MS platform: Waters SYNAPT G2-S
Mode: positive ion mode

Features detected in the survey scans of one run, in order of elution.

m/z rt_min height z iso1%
216.099 7.80 1.0e3 - -
362.150 7.80 8.7e2 - -
320.145 7.80 5.6e2 - -
303.159 7.80 5.2e2 - -
299.037 7.80 4.9e2 - -
190.107 7.83 2.1e3 - -
362.147 7.83 9.1e2 - -
138.055 7.83 9.0e2 - -
341.133 7.83 7.8e2 - -
306.154 7.83 7.7e2 - -
515.537 7.83 6.9e2 - -
835.238 7.83 6.0e2 - -
231.124 7.83 5.7e2 - -
162.022 7.84 2.4e3 - -
237.036 7.84 1.3e3 - -
404.060 7.84 1.1e3 - -
525.112 7.84 8.1e2 - -
243.134 7.84 7.4e2 - -
424.181 7.84 7.2e2 - -
303.166 7.84 7.0e2 - -
233.149 7.84 5.6e2 - -
153.999 7.84 5.6e2 - -
257.113 7.84 5.1e2 - -
275.124 7.84 5.0e2 - -
366.063 7.86 1.5e3 - -
285.037 7.86 7.3e2 - -
659.112 7.86 7.3e2 - -
222.097 7.86 7.1e2 - -
348.088 7.86 7.1e2 - -
271.141 7.86 6.7e2 - -
305.023 7.86 5.9e2 - -
164.038 7.86 5.8e2 - -
285.145 7.86 5.7e2 - -
612.184 7.86 5.5e2 - -
241.031 7.86 4.8e2 - -
762.219 7.86 4.7e2 - -
297.108 7.88 1.3e3 - -
368.061 7.88 1.1e3 - -
357.073 7.88 8.9e2 - -
258.145 7.88 8.4e2 - -
184.060 7.88 8.3e2 - -
187.108 7.88 8.2e2 - -
317.097 7.88 7.8e2 - -
246.108 7.88 6.7e2 - -
262.049 7.88 5.5e2 - -
325.139 7.88 4.9e2 - -
190.090 7.88 4.8e2 - -
420.180 7.88 4.6e2 - -
356.181 7.90 1.9e3 1 18
260.149 7.90 1.9e3 - -
361.088 7.90 1.8e3 - -
170.081 7.90 1.7e3 - -
304.140 7.90 1.7e3 - -
204.123 7.90 1.6e3 - -
514.533 7.90 1.5e3 - -
290.135 7.90 1.4e3 - -
198.076 7.90 9.9e2 - -
233.113 7.90 7.2e2 - -
305.131 7.90 5.3e2 - -
370.058 7.90 4.9e2 - -
241.082 7.90 4.7e2 - -
327.096 7.91 2.5e3 - -
238.069 7.91 2.2e3 - -
184.097 7.91 1.8e3 - -
242.015 7.91 1.0e3 - -
333.170 7.91 8.6e2 - -
252.021 7.91 8.1e2 - -
517.094 7.91 6.6e2 - -
211.108 7.91 6.1e2 - -
360.069 7.91 5.6e2 - -
208.170 7.91 5.0e2 - -
501.121 7.91 4.7e2 - -
311.121 7.93 2.0e3 - -
207.066 7.93 8.4e2 - -
284.052 7.93 6.9e2 - -
180.086 7.93 6.1e2 - -
317.063 7.93 6.0e2 - -
141.055 7.93 5.2e2 - -
140.071 7.93 5.1e2 - -
328.092 7.93 4.8e2 - -
152.071 7.93 4.8e2 - -
496.165 7.95 2.1e3 1 29
242.065 7.95 1.2e3 - -
268.078 7.95 1.1e3 - -
175.039 7.95 9.0e2 - -
346.185 7.95 6.2e2 - -
429.079 7.95 5.8e2 - -
250.091 7.95 5.2e2 - -
119.049 7.95 5.1e2 - -
225.076 7.95 4.7e2 - -
230.103 7.96 2.5e3 - -
511.250 7.96 1.6e3 1 33
440.213 7.96 1.4e3 1 32
321.082 7.96 7.0e2 - -
152.107 7.96 6.6e2 - -
147.044 7.96 6.4e2 - -
413.105 7.96 5.9e2 - -
193.049 7.96 5.7e2 - -
542.265 7.96 5.5e2 - -
297.101 7.96 5.1e2 - -
